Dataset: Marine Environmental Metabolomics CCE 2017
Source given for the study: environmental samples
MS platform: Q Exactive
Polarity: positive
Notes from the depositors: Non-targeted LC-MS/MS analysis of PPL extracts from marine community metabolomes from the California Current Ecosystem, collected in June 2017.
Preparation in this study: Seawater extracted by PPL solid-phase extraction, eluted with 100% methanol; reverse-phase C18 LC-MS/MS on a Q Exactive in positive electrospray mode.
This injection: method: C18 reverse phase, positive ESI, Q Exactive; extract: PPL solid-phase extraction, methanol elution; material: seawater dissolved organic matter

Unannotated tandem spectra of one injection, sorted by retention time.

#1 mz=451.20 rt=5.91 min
107.0857 / 45.6
157.1014 / 43.6
183.1174 / 47.5
241.1227 / 41.4
281.1167 / 39.8
281.1525 / 40.0
283.1323 / 42.7
285.1119 / 42.0
285.1481 / 40.0
295.1333 / 43.1
313.1438 / 47.1
323.1648 / 43.6
327.1225 / 48.5
327.1591 / 72.7
341.1757 / 40.6
355.1559 / 48.6
369.1331 / 40.2
369.1709 / 50.0
373.1282 / 41.3
373.1658 / 44.2
387.1846 / 73.9
405.1532 / 39.9
415.1781 / 49.4
419.1748 / 41.6
433.1457 / 62.4
433.1967 / 100.0
447.3480 / 71.0
451.2064 / 96.2

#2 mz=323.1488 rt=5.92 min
145.1013 / 27.3
157.1015 / 31.1
159.0807 / 23.8
159.1173 / 28.6
171.1169 / 31.5
173.0963 / 22.9
175.1117 / 26.4
185.0965 / 22.6
185.1323 / 24.7
189.0913 / 26.0
189.1274 / 23.1
199.1122 / 30.2
203.1069 / 41.1
213.1277 / 33.1
217.1225 / 40.7
231.1019 / 27.9
231.1382 / 39.9
241.1225 / 28.1
245.1169 / 39.2
259.1327 / 68.0
259.1691 / 25.2
263.1269 / 25.7
277.1438 / 50.1
287.1278 / 37.2
287.1638 / 26.1
305.1383 / 74.7
305.1739 / 30.5
323.1480 / 100.0

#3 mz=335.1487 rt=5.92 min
119.0856 / 14.5
145.1014 / 17.1
157.1017 / 18.2
159.1169 / 21.2
171.1166 / 18.8
173.0963 / 16.7
183.1169 / 16.2
185.1324 / 15.8
187.1120 / 19.6
201.0910 / 14.7
201.1278 / 15.8
211.1118 / 16.1
215.1076 / 20.4
225.1276 / 16.7
227.1433 / 16.3
229.1220 / 30.9
243.1381 / 28.6
257.1172 / 16.7
257.1528 / 14.9
271.1331 / 35.9
271.1688 / 18.6
275.1284 / 16.1
289.1433 / 39.1
299.1274 / 18.3
299.1638 / 16.7
317.1387 / 46.8
317.1751 / 35.8
335.1483 / 100.0

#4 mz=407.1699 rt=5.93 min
119.0856 / 12.7
133.1014 / 12.3
157.1010 / 13.9
183.1171 / 14.3
195.1171 / 13.5
199.1121 / 12.5
225.1281 / 13.2
227.1064 / 12.4
241.1225 / 16.6
255.1384 / 20.0
269.1178 / 11.9
269.1527 / 14.7
283.1325 / 18.6
297.1483 / 19.2
301.1434 / 17.9
311.1274 / 13.7
315.1227 / 11.8
315.1590 / 18.3
325.1434 / 16.4
329.1388 / 20.1
343.1547 / 30.6
361.1655 / 23.5
371.1472 / 18.8
371.1876 / 12.4
375.1475 / 15.5
389.1572 / 37.5
389.1994 / 13.0
407.1696 / 100.0

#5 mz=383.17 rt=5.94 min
119.0856 / 43.4
145.1012 / 41.4
157.1010 / 42.5
159.0810 / 42.3
161.0960 / 49.3
171.1167 / 50.9
173.0965 / 53.3
187.1119 / 45.9
189.0907 / 57.9
199.1118 / 45.2
203.1070 / 44.3
217.1220 / 62.2
227.1073 / 56.3
231.1009 / 52.0
231.1377 / 42.8
241.1231 / 49.7
245.1172 / 42.3
255.1382 / 42.6
259.1332 / 69.6
273.1490 / 76.0
287.1277 / 76.9
301.1433 / 89.9
305.1382 / 61.1
319.1549 / 100.0
323.1485 / 42.0
333.1338 / 45.5
347.1499 / 99.8
365.1601 / 76.3

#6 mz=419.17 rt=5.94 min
105.0701 / 8.0
107.0856 / 7.4
109.0648 / 7.8
119.0857 / 7.2
145.1013 / 7.5
157.1018 / 9.6
159.0809 / 7.3
161.0965 / 8.6
199.1120 / 7.4
225.1280 / 8.1
227.1069 / 7.1
243.1371 / 7.4
267.1384 / 13.1
281.1177 / 7.8
281.1536 / 9.9
295.1320 / 10.2
309.1485 / 9.7
313.1425 / 8.4
327.1598 / 9.8
337.1437 / 9.1
337.1811 / 7.5
341.1404 / 9.3
355.1548 / 14.2
373.1647 / 16.7
383.1466 / 11.9
401.1561 / 24.2
401.2016 / 8.6
419.1691 / 100.0

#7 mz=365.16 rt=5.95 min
107.0856 / 16.8
157.1016 / 20.7
159.0808 / 16.7
171.1170 / 18.5
187.1118 / 16.1
199.1122 / 17.1
203.1065 / 15.7
213.1279 / 21.2
227.1069 / 21.0
227.1424 / 16.0
241.1222 / 24.0
245.1160 / 15.9
255.1380 / 22.4
257.1532 / 16.7
259.1336 / 24.6
269.1172 / 15.7
273.1486 / 25.5
283.1333 / 24.7
287.1277 / 26.1
301.1433 / 46.9
301.1795 / 18.1
305.1392 / 20.9
319.1546 / 30.7
329.1384 / 32.1
329.1761 / 20.0
347.1494 / 52.8
347.1870 / 20.6
365.1599 / 100.0

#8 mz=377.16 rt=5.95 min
157.1015 / 10.5
159.0809 / 9.3
171.1166 / 10.3
173.0965 / 9.4
183.1169 / 11.9
197.0963 / 9.0
197.1330 / 9.0
203.1068 / 9.0
211.1122 / 10.3
215.1071 / 9.2
225.1276 / 11.8
239.1432 / 10.8
243.1376 / 10.9
253.1229 / 13.6
257.1176 / 10.5
257.1537 / 10.3
267.1383 / 12.3
271.1328 / 15.1
285.1487 / 17.3
299.1281 / 11.8
313.1433 / 23.6
313.1798 / 12.5
331.1548 / 19.8
341.1382 / 13.2
341.1758 / 11.0
359.1494 / 26.8
359.1873 / 14.6
377.1591 / 100.0

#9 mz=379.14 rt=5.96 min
107.0857 / 16.6
171.1169 / 17.6
173.0963 / 17.0
185.0963 / 18.2
199.1121 / 17.1
213.1273 / 17.0
215.1068 / 16.6
227.1074 / 19.5
227.1428 / 18.8
229.1227 / 16.7
241.1228 / 19.2
255.1381 / 27.4
269.1537 / 24.3
273.1128 / 19.6
273.1470 / 18.3
287.1285 / 19.6
287.1642 / 23.6
297.1483 / 27.0
301.1073 / 16.9
301.1437 / 25.4
315.1586 / 44.3
319.1552 / 18.9
333.1328 / 17.9
333.1701 / 29.5
343.1548 / 32.4
361.1275 / 17.8
361.1659 / 48.8
379.1371 / 100.0

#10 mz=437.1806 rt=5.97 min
107.0854 / 63.1
119.0858 / 48.5
123.0804 / 59.2
135.0802 / 51.5
173.0958 / 53.6
185.0972 / 50.5
187.1108 / 56.8
189.0909 / 48.1
196.1341 / 72.9
197.1349 / 76.1
211.1127 / 55.5
241.1230 / 53.8
253.1226 / 62.0
257.1177 / 48.0
267.1376 / 79.0
281.1167 / 59.1
285.1482 / 51.7
313.1427 / 84.7
327.1222 / 53.6
327.1597 / 75.3
341.1386 / 84.4
355.1545 / 57.3
359.1480 / 67.4
373.1665 / 100.0
377.1627 / 57.7
391.1788 / 85.2
401.1569 / 79.6
419.1692 / 87.9

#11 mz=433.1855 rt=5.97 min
81.0701 / 17.7
83.0492 / 11.8
93.0699 / 13.5
107.0855 / 14.3
109.0649 / 15.4
137.0600 / 12.3
141.0910 / 17.2
159.1171 / 15.0
161.0960 / 12.1
171.1170 / 12.7
173.0965 / 12.8
185.0961 / 13.7
199.1116 / 12.0
267.1385 / 17.8
281.1168 / 12.3
309.1476 / 14.9
323.1637 / 15.1
327.1595 / 21.6
341.1761 / 12.2
351.1583 / 15.6
355.1569 / 15.4
369.1705 / 24.7
387.1423 / 11.9
387.1845 / 22.4
397.1610 / 19.3
401.1650 / 14.3
415.1784 / 30.8
433.1901 / 100.0

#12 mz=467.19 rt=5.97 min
83.0493 / 60.3
95.0493 / 64.7
107.0853 / 66.9
109.0648 / 64.2
119.0856 / 85.4
123.0805 / 60.5
133.1012 / 73.3
135.0804 / 66.7
145.1014 / 59.5
171.1172 / 56.9
173.0963 / 57.5
189.0914 / 62.3
211.1120 / 66.9
269.1171 / 64.4
283.1321 / 62.7
297.1471 / 62.6
325.1432 / 83.5
343.1549 / 96.7
357.1320 / 62.4
357.1716 / 57.0
367.1538 / 63.1
371.1492 / 69.8
385.1614 / 80.2
389.1602 / 74.8
403.1769 / 56.8
431.1675 / 100.0
447.3497 / 99.0
449.1844 / 97.9

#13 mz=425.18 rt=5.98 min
109.0647 / 59.5
135.0802 / 58.2
161.0959 / 52.8
173.0969 / 55.2
175.1120 / 52.8
183.1161 / 51.4
187.1109 / 55.6
201.0907 / 51.1
215.1077 / 54.2
227.1077 / 55.7
241.1237 / 57.6
255.1041 / 55.0
255.1384 / 65.4
259.0953 / 51.0
259.1313 / 52.3
269.1174 / 69.6
283.1324 / 63.7
287.1281 / 67.4
301.1429 / 76.1
305.1385 / 54.6
315.1224 / 61.8
315.1584 / 58.0
329.1385 / 70.6
343.1547 / 60.2
347.1499 / 100.0
361.1672 / 86.4
389.1568 / 71.9
407.1719 / 80.5

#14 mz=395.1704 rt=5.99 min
135.0803 / 21.9
145.1014 / 20.9
161.0960 / 20.4
171.1170 / 20.3
187.1117 / 19.6
199.1124 / 20.2
203.1069 / 28.1
211.1117 / 19.8
215.1072 / 28.1
225.1288 / 23.8
229.1227 / 26.2
243.1385 / 29.6
257.1174 / 32.2
257.1532 / 23.5
271.1328 / 38.2
285.1483 / 27.4
289.1432 / 33.2
299.1277 / 29.6
303.1592 / 22.4
313.1428 / 45.5
317.1385 / 32.3
331.1542 / 50.5
335.1500 / 27.5
349.1653 / 30.6
359.1491 / 47.9
363.1467 / 24.6
377.1597 / 63.0
395.1700 / 100.0

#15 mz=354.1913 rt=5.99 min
88.0394 / 100.0
95.0856 / 11.2
119.0856 / 6.9
133.1013 / 8.8
147.0806 / 6.6
155.1068 / 4.6
161.0959 / 4.5
175.1120 / 46.4
179.1068 / 6.6
193.1225 / 4.0
202.1224 / 8.7
203.1068 / 56.0
207.1382 / 14.4
230.1178 / 4.8
234.1487 / 4.8
235.1332 / 19.4
245.1174 / 4.5
262.1432 / 6.0
267.1591 / 5.3
294.1703 / 11.5
319.1526 / 7.6
336.1482 / 4.4
337.1648 / 6.6
354.1927 / 42.5

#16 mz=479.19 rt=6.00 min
83.0495 / 15.7
93.0699 / 18.2
95.0494 / 16.9
107.0856 / 15.9
109.0649 / 22.9
121.0648 / 16.4
137.0965 / 16.2
143.0858 / 17.3
149.0966 / 19.9
151.0758 / 15.7
161.0964 / 17.1
173.0964 / 16.9
175.0759 / 15.6
177.0912 / 15.3
187.1119 / 18.5
213.0915 / 18.3
215.1067 / 15.9
267.1036 / 15.9
267.1378 / 16.6
309.1477 / 17.2
355.1551 / 19.3
383.1501 / 16.9
397.1659 / 23.1
415.1745 / 19.3
447.1654 / 17.9
447.3472 / 29.4
461.1808 / 25.0
479.1937 / 100.0

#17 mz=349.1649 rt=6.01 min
109.0648 / 17.2
119.0854 / 21.3
157.1014 / 23.0
159.1169 / 21.9
171.1170 / 29.4
173.0959 / 20.4
183.1166 / 18.2
187.1120 / 19.0
197.1325 / 20.9
211.1120 / 20.6
215.1067 / 28.6
225.1274 / 23.3
229.0865 / 18.6
229.1223 / 23.8
239.1425 / 20.7
243.1379 / 32.1
257.1534 / 41.9
267.1382 / 25.1
271.1334 / 30.7
285.1486 / 62.7
289.1441 / 25.4
303.1227 / 19.9
303.1591 / 47.1
313.1430 / 36.1
331.1178 / 17.3
331.1542 / 69.8
331.1909 / 19.3
349.1650 / 100.0

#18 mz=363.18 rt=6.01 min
119.0856 / 27.0
157.1015 / 28.8
171.1171 / 25.5
173.0967 / 23.8
185.1323 / 23.9
187.1122 / 24.1
211.1118 / 27.1
215.1070 / 24.5
225.1276 / 26.4
229.1219 / 26.1
243.1381 / 27.6
253.1231 / 24.0
257.1165 / 32.9
257.1545 / 31.3
271.1330 / 33.6
271.1672 / 24.6
281.1532 / 25.0
285.1163 / 24.9
285.1444 / 26.2
299.1276 / 39.3
299.1639 / 50.0
303.1589 / 28.8
317.1378 / 42.5
317.1756 / 44.8
327.1595 / 44.6
345.1338 / 52.1
345.1711 / 70.0
363.1814 / 100.0

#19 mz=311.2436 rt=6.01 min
81.0701 / 2.1
95.0856 / 2.9
96.0808 / 2.7
97.0650 / 1.9
97.0760 / 2.8
119.0856 / 2.5
133.1013 / 2.1
150.1278 / 2.4
151.1118 / 3.6
152.1184 / 3.1
161.1328 / 2.2
170.1289 / 6.2
178.1591 / 15.6
179.1431 / 6.8
196.1696 / 13.2
203.1556 / 2.1
220.1815 / 2.1
221.1653 / 4.6
234.1854 / 6.2
238.1915 / 18.3
247.1329 / 1.9
251.2118 / 12.6
252.1958 / 19.2
276.2069 / 3.4
277.1908 / 5.4
293.1377 / 2.7
294.2172 / 11.9
311.2437 / 100.0

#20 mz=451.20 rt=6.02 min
93.0701 / 43.9
95.0492 / 44.7
105.0701 / 39.5
107.0857 / 44.2
123.0804 / 47.2
135.0808 / 38.4
145.1012 / 40.9
157.1013 / 53.4
161.0961 / 45.8
185.0962 / 39.7
199.1121 / 39.5
239.1072 / 48.9
241.1220 / 38.6
253.1228 / 47.4
267.1391 / 47.7
281.1176 / 45.1
299.1274 / 43.6
299.1637 / 41.8
309.1469 / 41.4
327.1587 / 47.5
341.1389 / 39.4
369.1716 / 66.9
373.1285 / 45.5
387.1856 / 61.6
415.1738 / 63.8
433.1927 / 67.0
447.3474 / 66.9
451.2062 / 100.0

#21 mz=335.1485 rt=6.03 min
119.0856 / 13.8
145.1013 / 15.0
157.1013 / 17.5
159.1169 / 24.1
171.1169 / 17.6
173.0959 / 15.8
183.1167 / 16.7
187.1123 / 17.2
201.0912 / 14.3
201.1275 / 19.6
211.1123 / 17.1
215.1073 / 19.7
225.1283 / 15.3
227.1437 / 13.6
229.1223 / 21.4
243.1379 / 34.5
245.1541 / 14.6
257.1169 / 20.8
271.1331 / 33.1
271.1684 / 17.1
273.1486 / 14.7
275.1286 / 14.2
289.1436 / 42.6
299.1275 / 25.8
299.1640 / 17.2
317.1387 / 44.0
317.1757 / 24.6
335.1481 / 100.0

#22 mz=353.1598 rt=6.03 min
107.0856 / 29.4
145.1014 / 28.6
159.1170 / 33.0
161.0964 / 28.8
171.1169 / 27.0
173.0964 / 37.8
185.1328 / 28.4
187.1120 / 40.5
191.1062 / 32.2
201.0916 / 27.3
201.1279 / 36.8
215.1076 / 39.1
229.1226 / 55.6
233.1162 / 28.1
243.1019 / 27.1
243.1376 / 44.7
247.1324 / 36.1
257.1176 / 44.7
261.1497 / 32.0
271.1327 / 41.9
275.1279 / 60.0
289.1435 / 85.1
293.1383 / 33.1
307.1537 / 46.5
317.1385 / 58.3
321.1341 / 27.3
335.1491 / 82.7
353.1594 / 100.0

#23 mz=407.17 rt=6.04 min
105.0700 / 11.4
135.0806 / 10.9
157.1013 / 10.1
183.1171 / 10.4
197.0967 / 10.6
209.1330 / 13.7
225.1276 / 10.7
241.1236 / 13.1
255.1381 / 16.1
269.1179 / 10.7
269.1529 / 10.3
283.1331 / 15.8
297.1479 / 16.1
301.1431 / 17.1
311.1277 / 11.4
315.1584 / 13.7
325.1434 / 16.5
325.1803 / 11.7
329.1386 / 17.6
343.1547 / 29.7
343.1919 / 13.2
347.1495 / 11.2
361.1655 / 18.9
371.1458 / 17.3
371.1925 / 11.0
389.1583 / 28.6
389.2065 / 13.5
407.1694 / 100.0

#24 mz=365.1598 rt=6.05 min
107.0857 / 19.2
119.0859 / 22.7
135.0807 / 19.0
157.1016 / 21.6
171.1172 / 26.9
173.0965 / 22.9
199.1118 / 23.3
213.1274 / 24.8
217.1227 / 25.3
227.1075 / 23.2
231.1376 / 21.0
241.1223 / 32.7
245.1177 / 19.8
255.1384 / 31.6
259.1327 / 28.6
273.1485 / 24.2
283.1328 / 31.2
283.1684 / 19.7
287.1277 / 32.9
301.1430 / 52.2
301.1793 / 20.3
305.1386 / 25.4
319.1540 / 43.0
329.1380 / 47.4
329.1754 / 21.9
347.1496 / 62.4
347.1866 / 24.5
365.1600 / 100.0

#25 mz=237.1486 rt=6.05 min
81.0700 / 2.2
93.0699 / 3.6
99.0441 / 3.4
105.0700 / 2.5
107.0855 / 3.2
109.0649 / 4.7
119.0857 / 2.9
121.0649 / 6.0
121.1012 / 2.4
131.0856 / 4.3
133.1012 / 2.8
135.0805 / 5.4
135.1169 / 2.2
137.0598 / 5.5
139.0755 / 3.5
144.0934 / 2.4
149.0964 / 2.2
151.0755 / 2.3
159.1170 / 29.1
161.0963 / 2.7
163.0755 / 10.1
173.1326 / 3.4
177.1275 / 9.4
181.0860 / 15.8
191.1433 / 2.2
201.1277 / 2.1
219.1382 / 9.3
237.1487 / 100.0

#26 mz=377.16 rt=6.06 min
119.0855 / 10.2
157.1012 / 10.8
171.1169 / 12.8
183.1166 / 12.0
187.1118 / 11.6
211.1112 / 12.5
225.1277 / 12.2
229.1223 / 12.1
239.1434 / 11.4
243.1381 / 12.4
253.1229 / 13.8
257.1529 / 10.6
267.1377 / 12.6
271.1326 / 15.3
281.1167 / 10.9
285.1487 / 18.5
295.1320 / 11.3
299.1275 / 12.8
313.1428 / 27.6
313.1794 / 12.7
315.1577 / 10.4
317.1390 / 10.8
331.1541 / 30.6
341.1384 / 16.1
341.1758 / 13.0
359.1490 / 32.6
359.1867 / 16.2
377.1590 / 100.0

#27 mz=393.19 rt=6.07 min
119.0856 / 43.8
145.1014 / 40.1
157.1011 / 39.3
171.1168 / 43.4
173.0962 / 54.4
199.1122 / 48.6
213.1273 / 43.5
227.1076 / 38.9
229.1218 / 39.0
241.1228 / 53.8
255.1379 / 43.8
269.1192 / 48.6
269.1518 / 45.8
283.1327 / 55.7
287.1280 / 58.7
287.1640 / 42.8
301.1434 / 53.5
311.1273 / 44.5
311.1638 / 53.2
315.1219 / 50.9
315.1589 / 44.0
329.1396 / 87.8
329.1758 / 58.0
347.1497 / 73.0
357.1707 / 62.2
375.1443 / 98.4
375.1823 / 67.3
393.1937 / 100.0

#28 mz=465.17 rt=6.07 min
97.0649 / 9.1
107.0856 / 10.1
121.0650 / 9.4
123.0805 / 12.2
127.0390 / 12.0
145.1011 / 9.2
147.0806 / 11.0
161.0961 / 13.8
255.1027 / 9.3
255.1379 / 9.2
267.1381 / 12.8
281.1534 / 10.2
299.1282 / 10.9
309.1111 / 9.5
341.1388 / 15.5
355.1538 / 12.3
369.1707 / 12.5
383.1484 / 9.3
387.1454 / 11.3
401.1565 / 13.1
401.1993 / 9.2
419.1726 / 9.8
429.1919 / 10.8
433.1505 / 13.2
447.1614 / 13.6
447.2159 / 13.9
447.3455 / 12.0
465.1737 / 100.0

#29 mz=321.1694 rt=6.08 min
119.0856 / 43.2
131.0853 / 21.7
133.1013 / 25.3
145.1012 / 28.8
157.1011 / 25.6
159.1168 / 27.8
161.0960 / 27.1
171.1167 / 26.8
173.0962 / 25.0
175.1124 / 21.5
187.1119 / 26.2
201.0910 / 27.0
201.1275 / 27.3
215.1066 / 29.0
215.1427 / 21.6
229.1221 / 26.4
229.1587 / 23.8
243.1019 / 21.5
243.1385 / 32.9
257.1166 / 28.7
257.1537 / 47.0
261.1485 / 25.8
275.1279 / 39.4
275.1641 / 42.0
285.1486 / 39.6
303.1221 / 42.4
303.1591 / 65.1
321.1697 / 100.0

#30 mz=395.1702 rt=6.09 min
101.0598 / 53.4
118.0863 / 58.4
157.1015 / 26.9
171.1167 / 30.8
173.0961 / 23.0
182.0213 / 30.4
185.0966 / 23.7
187.1116 / 25.5
199.1116 / 22.7
215.1067 / 25.9
225.1276 / 27.0
229.1223 / 27.5
243.1380 / 30.6
250.0842 / 50.1
253.1234 / 22.8
257.1169 / 31.3
271.1326 / 42.3
285.1482 / 44.5
289.1436 / 26.2
299.1276 / 38.6
303.1583 / 25.8
313.1429 / 41.1
317.1386 / 39.7
331.1538 / 48.2
349.1643 / 33.2
359.1489 / 43.1
377.1590 / 59.6
395.1699 / 100.0

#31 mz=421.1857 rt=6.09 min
109.0648 / 15.5
145.1016 / 15.0
163.0756 / 17.1
187.1116 / 15.8
197.0963 / 15.1
211.1126 / 15.6
217.1782 / 19.5
223.1129 / 15.7
241.1229 / 17.0
255.1384 / 15.1
283.1325 / 21.7
283.1689 / 14.5
297.1118 / 15.4
297.1483 / 21.3
311.1637 / 20.0
315.1592 / 15.3
325.1438 / 14.6
329.1390 / 17.1
339.1599 / 26.2
343.1559 / 19.9
357.1703 / 25.7
375.1387 / 16.3
375.1839 / 15.0
385.1653 / 27.4
389.1270 / 19.4
403.1350 / 17.4
403.1779 / 40.1
421.1893 / 100.0

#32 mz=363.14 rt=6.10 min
145.1015 / 15.3
157.1014 / 16.8
159.1167 / 12.8
171.1170 / 22.4
173.0967 / 15.1
187.1116 / 12.6
217.1231 / 20.1
229.1219 / 14.6
239.1080 / 12.6
243.1380 / 16.8
253.1229 / 13.9
257.1181 / 12.6
257.1534 / 19.9
271.1693 / 20.5
281.1533 / 14.8
285.1154 / 13.3
285.1443 / 13.2
299.1280 / 21.2
299.1641 / 33.0
299.2042 / 38.3
303.1591 / 38.4
317.1383 / 21.7
317.1749 / 22.3
327.1230 / 16.0
327.1598 / 20.9
345.1333 / 30.6
345.1711 / 32.2
363.1429 / 100.0

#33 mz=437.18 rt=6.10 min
107.0853 / 52.4
119.0857 / 42.0
131.0853 / 46.2
149.0961 / 41.9
157.1013 / 43.8
175.0756 / 41.3
187.1119 / 44.4
211.1131 / 46.5
253.1235 / 55.3
257.1172 / 43.3
271.1327 / 43.4
285.1477 / 42.2
295.1321 / 45.2
299.1278 / 54.2
299.1639 / 44.0
309.1473 / 41.8
313.1423 / 57.3
327.1584 / 55.3
331.1534 / 62.9
341.1394 / 70.5
355.1537 / 56.5
359.1490 / 65.9
373.1637 / 98.6
377.1609 / 49.5
391.1771 / 45.7
401.1536 / 55.0
405.1625 / 50.8
419.1686 / 100.0

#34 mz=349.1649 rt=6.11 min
157.1016 / 20.0
159.1171 / 19.7
171.1168 / 22.0
173.0959 / 17.5
183.1170 / 19.6
187.1108 / 16.0
197.1329 / 23.1
201.0912 / 16.3
201.1273 / 15.8
211.1129 / 17.8
211.1482 / 15.8
215.1070 / 19.8
225.1277 / 22.6
229.1225 / 18.2
239.1438 / 19.2
243.1008 / 17.4
243.1376 / 34.4
257.1536 / 30.1
267.1386 / 18.9
271.1329 / 25.5
285.1483 / 44.8
289.1440 / 19.8
303.1227 / 16.2
303.1588 / 40.6
313.1429 / 31.9
331.1542 / 51.6
331.1918 / 17.0
349.1655 / 100.0

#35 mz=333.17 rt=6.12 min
83.0495 / 13.3
105.0699 / 13.5
133.1013 / 13.8
145.1013 / 15.5
157.1013 / 15.9
161.0962 / 14.0
171.1169 / 15.4
183.1167 / 17.0
185.0964 / 15.2
187.1114 / 15.5
199.1122 / 13.7
213.1283 / 14.8
227.1060 / 18.4
227.1433 / 20.6
241.1229 / 19.1
241.1591 / 17.1
243.1381 / 20.1
255.1381 / 18.3
259.1331 / 14.0
269.1176 / 15.7
269.1537 / 39.8
273.1496 / 17.1
287.1281 / 25.8
287.1642 / 51.4
297.1483 / 19.8
315.1233 / 23.4
315.1588 / 100.0
333.1704 / 76.3

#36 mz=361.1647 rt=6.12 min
107.0856 / 10.1
119.0857 / 10.2
133.1013 / 10.5
135.0807 / 9.0
157.1013 / 14.5
159.0808 / 9.9
159.1173 / 11.4
171.1166 / 15.7
183.1173 / 9.4
195.1171 / 9.4
197.1330 / 11.3
199.1115 / 11.1
209.1328 / 9.7
211.1121 / 11.0
213.1270 / 10.2
223.1137 / 9.6
227.1067 / 12.2
241.1230 / 10.5
255.1381 / 15.0
269.1535 / 15.9
283.1327 / 12.4
297.1481 / 25.0
301.1447 / 15.1
315.1215 / 8.8
315.1586 / 31.8
325.1428 / 14.1
343.1547 / 42.3
361.1649 / 100.0

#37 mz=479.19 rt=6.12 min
83.0493 / 14.6
93.0699 / 15.4
95.0494 / 14.1
105.0701 / 13.9
107.0857 / 13.1
109.0648 / 16.5
121.0650 / 13.5
135.0807 / 14.0
137.0961 / 16.5
145.1011 / 15.5
147.0804 / 14.0
157.1013 / 14.0
171.0807 / 15.2
177.0914 / 12.5
185.0967 / 13.8
189.0910 / 13.4
199.1120 / 13.1
215.1068 / 17.0
295.1322 / 14.4
313.1429 / 15.5
355.1542 / 14.6
383.1477 / 13.6
397.1653 / 15.5
401.1601 / 14.2
443.1671 / 20.5
447.3466 / 18.8
461.1796 / 20.7
479.1935 / 100.0

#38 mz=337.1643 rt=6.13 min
145.1014 / 25.1
157.1016 / 29.6
159.1171 / 28.1
161.0964 / 25.5
171.1169 / 31.0
173.0965 / 28.0
185.1324 / 37.1
187.1117 / 29.2
189.0910 / 24.8
199.1124 / 26.1
203.1065 / 31.7
213.1278 / 30.5
217.0861 / 25.6
217.1221 / 37.4
227.1434 / 32.9
231.1016 / 29.4
231.1380 / 47.8
245.1166 / 27.6
245.1539 / 41.2
255.1378 / 27.5
259.1327 / 47.4
273.1485 / 67.4
277.1441 / 25.0
291.1590 / 53.6
301.1429 / 48.7
319.1169 / 30.0
319.1541 / 84.3
337.1643 / 100.0

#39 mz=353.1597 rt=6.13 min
119.0855 / 32.6
133.1016 / 31.8
145.1012 / 32.3
157.1014 / 44.1
159.1170 / 45.1
161.0961 / 33.9
171.1172 / 35.8
173.0963 / 46.4
187.1119 / 47.0
201.0910 / 37.8
201.1272 / 37.7
205.1223 / 36.9
215.1073 / 54.0
229.1221 / 76.6
243.1378 / 53.3
247.1328 / 41.2
257.1177 / 41.3
261.1484 / 34.8
271.1328 / 40.9
275.1280 / 70.2
289.1434 / 75.9
293.1383 / 36.3
303.1225 / 33.6
307.1538 / 60.6
317.1383 / 63.8
317.1750 / 35.5
335.1489 / 100.0
353.1587 / 96.6

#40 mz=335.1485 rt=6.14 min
119.0856 / 13.3
145.1013 / 17.8
157.1013 / 18.1
159.1172 / 21.4
171.1170 / 19.2
173.0967 / 16.1
183.1164 / 13.5
185.1325 / 15.6
187.1120 / 20.8
189.0910 / 13.5
201.1281 / 17.0
211.1122 / 13.5
215.1070 / 18.2
215.1429 / 13.2
225.1276 / 15.8
229.1224 / 30.9
243.1377 / 28.6
257.1169 / 20.0
271.1331 / 37.6
271.1694 / 23.9
275.1280 / 16.1
289.1434 / 42.8
289.1794 / 17.6
299.1275 / 20.1
299.1640 / 19.6
317.1385 / 48.1
317.1751 / 32.8
335.1480 / 100.0

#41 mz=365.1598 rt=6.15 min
133.1013 / 17.8
145.1010 / 20.2
157.1012 / 21.1
159.1172 / 20.3
171.1171 / 25.3
173.0965 / 18.0
185.1326 / 19.3
187.1124 / 17.5
199.1120 / 22.7
213.1276 / 22.4
217.1226 / 18.6
227.1072 / 24.6
231.1380 / 25.2
241.1224 / 29.9
255.1379 / 21.7
259.1336 / 25.0
273.1488 / 32.9
283.1329 / 25.9
287.1279 / 23.3
301.1436 / 48.1
301.1794 / 21.5
305.1393 / 20.1
319.1542 / 43.2
329.1381 / 31.0
329.1749 / 27.4
347.1496 / 51.4
347.1868 / 22.6
365.1594 / 100.0

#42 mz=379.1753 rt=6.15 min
157.1017 / 22.2
171.1171 / 23.8
173.0962 / 20.3
185.1328 / 19.2
199.1123 / 20.3
209.1333 / 19.0
213.1278 / 21.6
227.1068 / 20.0
227.1436 / 19.5
229.1223 / 18.9
241.1220 / 22.0
245.1172 / 19.5
255.1377 / 31.1
259.1329 / 22.0
269.1537 / 29.0
273.1481 / 24.2
283.1328 / 24.5
287.1276 / 21.5
287.1645 / 28.2
297.1482 / 30.3
301.1432 / 30.2
315.1590 / 51.3
319.1550 / 21.0
333.1698 / 35.3
343.1543 / 41.2
361.1277 / 24.6
361.1656 / 55.7
379.1755 / 100.0

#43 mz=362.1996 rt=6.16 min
100.0393 / 6.5
110.0601 / 13.4
118.0501 / 7.8
192.0690 / 6.9
280.1906 / 11.6
298.2010 / 100.0
344.1519 / 4.4
344.1895 / 6.3
362.1995 / 20.1

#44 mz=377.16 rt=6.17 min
83.0494 / 13.1
129.0549 / 19.9
135.0803 / 10.2
145.1014 / 11.2
167.1436 / 12.7
171.1172 / 11.2
211.1112 / 11.3
225.1280 / 12.6
229.1230 / 11.0
239.1644 / 15.1
243.1384 / 10.5
253.1225 / 13.5
257.1169 / 11.8
257.1535 / 10.7
267.1375 / 12.5
271.1328 / 15.9
285.1484 / 15.3
295.1325 / 12.5
299.1276 / 16.8
313.1432 / 23.2
313.1791 / 12.0
317.1391 / 10.9
331.1540 / 21.2
341.1388 / 18.8
341.1767 / 10.3
359.1489 / 29.7
359.1874 / 15.0
377.1586 / 100.0

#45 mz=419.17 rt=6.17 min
93.0699 / 6.8
105.0701 / 6.9
109.0648 / 7.3
133.1012 / 7.3
135.0806 / 7.3
145.1013 / 9.1
157.1018 / 7.3
187.1118 / 6.6
253.1230 / 7.6
267.1376 / 9.2
281.1174 / 8.4
281.1540 / 9.2
285.1481 / 6.4
295.1322 / 8.9
309.1474 / 10.3
327.1592 / 9.9
337.1430 / 8.4
337.1783 / 8.6
341.1394 / 8.1
355.1558 / 12.5
355.1912 / 11.1
373.1641 / 12.2
383.1440 / 10.1
383.1886 / 9.0
387.1440 / 10.2
401.1548 / 17.1
401.2079 / 10.8
419.1685 / 100.0

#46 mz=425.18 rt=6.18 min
109.0649 / 80.2
133.1016 / 71.0
135.0806 / 61.5
161.0961 / 65.0
171.1169 / 59.8
173.0961 / 80.8
187.1121 / 63.2
199.1121 / 62.8
227.1076 / 84.7
229.1216 / 69.4
241.1231 / 93.4
245.1169 / 64.4
269.1172 / 72.9
273.1126 / 63.4
283.1329 / 68.1
287.1281 / 61.4
301.1435 / 83.7
315.1225 / 69.8
329.1389 / 92.0
333.1334 / 64.0
343.1546 / 79.4
347.1494 / 85.2
361.1685 / 79.2
375.1464 / 68.4
379.1777 / 64.8
389.1553 / 100.0
393.1571 / 60.3
407.1728 / 83.1

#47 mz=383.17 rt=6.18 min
107.0855 / 40.4
119.0859 / 43.3
145.1013 / 41.7
157.1014 / 55.4
161.0964 / 41.9
171.1169 / 42.6
173.0957 / 40.3
187.1117 / 53.1
189.0910 / 44.0
191.1069 / 43.6
199.1123 / 45.9
203.1070 / 47.5
213.1270 / 40.9
217.1220 / 42.4
227.1082 / 47.4
231.1013 / 47.1
231.1386 / 46.0
245.1161 / 50.0
259.1335 / 69.4
273.1150 / 49.8
273.1490 / 57.8
287.1277 / 75.8
301.1427 / 66.5
305.1381 / 76.0
319.1545 / 100.0
347.1497 / 71.5
365.1607 / 99.2
383.1750 / 54.7

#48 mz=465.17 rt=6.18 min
83.0493 / 14.0
93.0698 / 10.5
95.0856 / 10.4
109.0650 / 16.9
119.0856 / 14.4
121.0651 / 10.7
121.1013 / 10.3
123.0806 / 13.2
135.0807 / 15.2
147.0806 / 13.1
189.0913 / 11.7
199.1116 / 12.3
209.1332 / 10.0
253.1227 / 13.8
267.1375 / 13.4
309.1484 / 12.6
323.1275 / 10.5
341.1379 / 14.1
341.1760 / 10.3
355.1553 / 10.3
383.1861 / 10.8
401.1568 / 10.2
401.1981 / 13.6
429.1967 / 15.4
447.1631 / 12.7
447.2085 / 10.9
447.3471 / 14.3
465.1725 / 100.0

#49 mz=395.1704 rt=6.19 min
109.0648 / 25.9
119.0856 / 25.2
157.1009 / 26.8
171.1167 / 22.9
173.0962 / 25.5
183.1175 / 23.7
203.1069 / 25.9
215.1070 / 26.5
217.1230 / 23.1
225.1273 / 27.9
229.1227 / 30.7
243.1382 / 36.6
253.1229 / 25.4
257.1177 / 30.0
257.1537 / 23.6
271.1328 / 49.9
285.1483 / 35.9
289.1439 / 23.7
299.1275 / 46.4
303.1592 / 27.4
313.1429 / 44.9
317.1386 / 51.3
331.1538 / 70.8
349.1651 / 37.1
359.1491 / 50.4
363.1478 / 25.9
377.1602 / 61.9
395.1701 / 100.0

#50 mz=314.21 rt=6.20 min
187.1359 / 2.2
200.1434 / 19.8
213.1793 / 5.2
214.1592 / 5.0
215.1672 / 52.1
251.1276 / 3.0
254.2319 / 2.2
255.2150 / 2.7
279.1236 / 2.1
297.2360 / 3.1
314.2111 / 100.0

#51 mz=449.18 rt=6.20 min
95.0492 / 12.2
107.0856 / 11.3
121.1012 / 10.7
133.1015 / 11.4
145.1014 / 10.3
151.0754 / 9.8
159.0808 / 11.0
161.0963 / 9.9
173.0961 / 13.9
185.0963 / 10.2
201.0910 / 10.8
227.1075 / 11.3
253.1230 / 10.9
279.1378 / 10.8
297.1494 / 10.2
325.1438 / 12.8
339.1595 / 10.1
353.1376 / 9.5
353.1768 / 9.4
367.1906 / 9.5
371.1482 / 10.0
385.1592 / 13.8
385.2021 / 12.5
403.1740 / 11.9
413.1595 / 11.4
417.1562 / 10.7
431.1656 / 19.9
449.1865 / 100.0
